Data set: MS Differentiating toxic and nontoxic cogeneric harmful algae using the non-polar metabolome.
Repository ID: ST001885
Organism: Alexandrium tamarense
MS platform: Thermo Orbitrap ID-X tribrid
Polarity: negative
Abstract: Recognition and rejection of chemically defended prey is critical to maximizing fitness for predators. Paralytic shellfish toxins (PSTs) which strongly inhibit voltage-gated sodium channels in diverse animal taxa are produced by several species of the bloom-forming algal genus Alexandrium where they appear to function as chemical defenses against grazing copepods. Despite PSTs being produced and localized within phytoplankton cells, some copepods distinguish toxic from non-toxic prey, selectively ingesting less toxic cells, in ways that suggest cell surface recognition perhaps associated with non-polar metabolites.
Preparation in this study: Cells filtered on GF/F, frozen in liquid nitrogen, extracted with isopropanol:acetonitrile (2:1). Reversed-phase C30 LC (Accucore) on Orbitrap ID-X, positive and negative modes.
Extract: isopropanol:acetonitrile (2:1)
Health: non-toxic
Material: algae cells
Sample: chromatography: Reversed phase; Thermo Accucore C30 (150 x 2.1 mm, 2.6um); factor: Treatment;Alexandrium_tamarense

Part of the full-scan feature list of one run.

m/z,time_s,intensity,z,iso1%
867.545,288,4.1e5,1,53
709.505,288,2.6e5,1,52
752.515,288,2.4e5,-,-
686.477,288,1.8e5,1,51
754.464,288,1.0e5,-,-
701.473,288,9.9e4,-,-
1250.946,288,9.0e4,-,-
745.646,288,8.5e4,-,-
676.448,288,8.2e4,-,-
829.578,288,7.9e4,-,-
485.005,288,7.4e4,-,-
855.537,288,4.6e5,1,48
676.484,288,3.7e5,-,-
789.529,288,2.3e5,1,53
684.524,288,1.7e5,1,50
627.465,288,1.7e5,1,50
1240.021,288,1.2e5,-,-
963.627,288,8.2e4,-,-
935.533,288,8.0e4,-,-
1124.661,288,7.9e4,1,58
898.579,288,7.7e4,-,-
917.544,289,3.7e5,1,75
299.099,289,3.6e5,1,14
975.955,289,2.8e5,1,64
967.508,289,1.8e5,-,-
745.468,289,1.7e5,1,50
529.427,289,1.5e5,-,-
750.498,289,9.7e4,1,49
451.002,289,8.7e4,-,-
369.035,289,8.4e4,-,-
703.496,289,2.6e5,1,43
820.317,289,1.7e5,1,53
923.525,289,1.6e5,1,53
469.030,289,1.2e5,-,-
483.009,289,9.8e4,-,-
449.023,289,8.9e4,-,-
533.006,289,8.2e4,-,-
555.007,289,8.0e4,-,-
626.492,290,1.3e5,1,45
455.014,290,1.2e5,-,-
991.512,290,8.2e4,-,-
637.461,290,3.4e5,-,-
513.457,290,2.3e5,-,-
704.508,290,1.7e5,1,50
591.471,290,1.4e5,-,-
1067.647,290,8.9e4,1,101
218.989,290,8.1e4,-,-
242.987,290,8.1e4,-,-
244.986,290,8.1e4,-,-
515.454,290,7.9e4,-,-
651.026,290,7.5e4,-,-
821.546,291,1.3e5,1,44
566.478,291,1.1e5,1,57
248.961,291,3.9e5,-,-
677.515,291,1.2e5,1,39
950.673,292,1.3e5,1,56
638.465,292,1.1e5,-,-
537.018,293,1.0e5,-,-
368.999,293,9.2e4,-,-
903.582,293,7.4e4,1,59
835.594,293,5.0e5,1,55
401.005,293,8.3e4,-,-
467.014,293,8.0e4,-,-
336.992,293,7.7e4,-,-
212.911,294,1.8e5,-,-
830.555,294,8.7e4,1,48
194.989,294,8.4e4,-,-
384.935,295,8.7e4,-,-
582.510,295,8.5e4,1,36
750.529,295,1.1e5,1,47
397.889,295,1.1e5,-,-
200.859,295,1.0e5,-,-
1013.550,295,9.9e4,-,-
775.507,295,9.9e4,1,70
987.534,296,2.2e5,1,87
967.508,296,2.1e5,1,69
606.510,296,1.7e5,1,36
174.956,296,1.3e5,-,-
176.998,296,9.5e4,-,-
250.995,296,8.3e4,-,-
220.984,296,7.8e4,-,-
159.975,296,4.5e5,-,-
156.981,296,1.8e5,-,-
351.008,296,1.1e5,-,-
213.015,296,9.2e4,-,-
692.508,297,3.0e5,1,44
738.498,297,1.4e5,1,46
578.515,297,1.3e5,-,-
816.576,297,1.1e5,1,54
933.538,297,9.0e4,1,93
652.484,298,3.0e5,1,31
721.468,298,2.0e5,1,31
1069.663,298,1.2e5,1,60
844.532,298,1.1e5,1,51
173.435,298,9.7e4,-,-
1201.943,298,9.1e4,1,77
641.511,298,8.8e4,-,-
609.473,298,8.6e4,-,-
838.642,298,8.1e4,1,63
1107.703,298,7.9e4,-,-
1285.763,298,1.0e5,1,90
551.033,298,7.9e4,-,-
981.524,298,7.5e4,-,-
773.534,298,7.4e4,-,-
983.539,299,2.0e5,1,81
580.494,299,1.8e5,1,41
1006.523,299,1.6e5,1,46
860.519,299,1.1e5,1,50
957.524,299,1.6e5,1,66
305.023,299,9.1e4,-,-
938.536,300,4.0e5,1,56
1011.571,300,2.0e5,1,73
1606.128,300,1.7e5,1,85
699.476,300,1.0e5,1,66
1628.111,300,8.8e4,1,89
650.536,300,8.2e4,-,-
529.031,300,7.4e4,-,-
1074.511,300,1.0e5,-,-
218.989,300,8.7e4,-,-
700.492,301,2.7e5,1,45
690.464,301,1.4e5,1,58
823.482,301,8.4e4,1,51
999.534,301,3.0e5,1,74
814.470,301,1.1e5,1,54
276.992,301,1.1e5,-,-
842.592,301,1.1e5,-,-
768.480,302,2.4e5,1,39
753.512,302,1.9e5,1,60
637.461,302,1.5e5,1,36
405.017,302,1.4e5,-,-
192.989,302,1.1e5,-,-
296.997,302,7.4e4,-,-
715.039,303,7.5e4,-,-
814.561,303,1.3e5,1,49
821.499,303,8.1e4,-,-
727.496,304,1.9e5,1,38
308.998,304,1.5e5,-,-
273.017,304,1.0e5,-,-
795.484,304,8.8e4,-,-
194.989,304,8.7e4,-,-
770.487,304,8.7e4,-,-
742.539,305,1.8e5,1,56
259.002,305,1.6e5,-,-
1069.663,305,1.6e5,1,69
473.005,305,9.3e4,-,-
415.021,305,9.0e4,-,-
335.013,305,7.4e4,-,-
771.484,305,3.6e5,1,38
702.500,305,1.7e5,-,-
855.545,305,9.8e4,-,-
433.012,305,8.5e4,-,-
745.571,305,7.8e4,-,-
787.558,306,3.6e5,1,45
341.004,307,1.6e5,-,-
771.587,307,1.6e5,1,57
716.523,307,1.4e5,1,41
662.536,307,1.2e5,1,46
226.995,307,1.1e5,-,-
801.565,307,9.6e4,-,-
417.017,307,9.4e4,-,-
1173.292,308,3.2e5,1,98
1005.635,308,1.9e5,1,56
419.032,308,9.6e4,-,-
730.524,308,8.9e4,1,38
320.998,308,7.9e4,-,-
844.607,308,2.4e5,1,71
291.008,308,1.6e5,-,-
501.036,308,9.5e4,-,-
337.029,308,9.3e4,-,-
180.989,308,8.3e4,-,-
318.982,308,7.5e4,-,-
373.010,309,1.9e5,-,-
693.579,309,1.5e5,1,43
300.992,309,1.1e5,-,-
601.029,309,9.6e4,-,-
465.018,309,8.7e4,-,-
593.082,309,8.7e4,-,-
341.145,309,8.3e4,-,-
209.004,309,8.1e4,-,-
355.019,309,1.5e5,-,-
423.007,309,1.4e5,-,-
351.008,310,7.8e4,-,-
515.016,310,8.1e4,-,-
805.668,311,1.9e5,1,47
1080.698,311,1.3e5,1,94
241.011,311,1.1e5,-,-
721.468,311,1.0e5,-,-
435.007,311,9.1e4,-,-
691.563,312,4.2e5,1,45
613.331,312,1.8e5,2,90
186.999,312,7.4e4,-,-
652.513,312,1.8e5,1,50
1249.652,312,1.2e5,1,76
921.541,312,9.3e4,1,57
254.987,312,7.4e4,-,-
853.554,313,2.2e5,1,49
653.480,313,1.3e5,1,45
698.503,313,1.2e5,-,-
831.572,313,1.1e5,1,74
1436.166,313,1.1e5,1,76
